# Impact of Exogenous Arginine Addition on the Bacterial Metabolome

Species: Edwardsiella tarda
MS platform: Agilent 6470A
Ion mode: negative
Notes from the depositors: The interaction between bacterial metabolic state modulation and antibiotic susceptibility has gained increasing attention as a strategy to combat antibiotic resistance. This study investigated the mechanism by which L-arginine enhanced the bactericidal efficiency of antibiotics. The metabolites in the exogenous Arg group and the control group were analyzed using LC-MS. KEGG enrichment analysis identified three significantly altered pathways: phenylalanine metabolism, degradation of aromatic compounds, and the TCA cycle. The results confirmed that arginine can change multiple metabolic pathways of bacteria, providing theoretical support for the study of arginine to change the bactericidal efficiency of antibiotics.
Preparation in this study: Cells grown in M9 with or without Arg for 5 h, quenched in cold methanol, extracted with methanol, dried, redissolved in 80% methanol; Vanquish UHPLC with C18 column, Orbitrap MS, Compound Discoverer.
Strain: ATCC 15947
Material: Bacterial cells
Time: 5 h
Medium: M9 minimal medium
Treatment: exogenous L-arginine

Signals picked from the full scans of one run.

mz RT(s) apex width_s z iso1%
665.243 298 3.3e6 5 1 35
522.598 298 1.9e6 5 2 40
817.226 298 1.2e6 4 - -
132.549 298 1.1e6 4 - -
132.494 298 1.0e6 4 - -
736.199 298 8.6e5 4 2 70
132.605 298 7.2e5 4 - -
1273.459 298 7.0e5 4 2 92
669.214 298 5.7e5 4 - -
679.258 299 2.8e6 4 1 36
652.211 299 5.9e5 4 1 37
495.100 299 5.7e5 4 2 40
713.204 299 4.5e5 4 - -
144.991 299 2.1e6 53 - -
752.226 299 1.8e6 4 1 37
117.054 299 1.2e6 4 - -
488.746 299 6.9e5 4 2 56
382.550 299 6.8e5 14 - -
567.152 300 2.3e6 6 2 55
601.201 300 1.9e6 4 1 31
535.084 300 6.5e5 12 - -
849.336 300 4.7e5 4 1 45
686.142 300 1.1e6 6 1 29
1476.545 300 5.8e5 3 - -
645.765 300 5.4e5 4 2 82
1239.890 301 2.0e6 5 2 139
134.887 301 1.9e6 3 - -
816.284 301 1.0e6 6 - -
1237.429 301 9.7e5 6 - -
1250.877 301 7.6e5 5 2 106
1219.437 301 6.9e5 4 - -
1219.184 301 6.3e5 4 1 56
1262.922 301 4.3e5 3 - -
303.485 302 3.8e6 4 - -
303.359 302 3.5e6 4 - -
1232.410 302 3.3e6 5 2 115
303.610 302 2.4e6 4 - -
1263.402 302 2.0e6 5 2 105
135.050 302 2.0e6 4 - -
136.104 302 1.6e6 4 - -
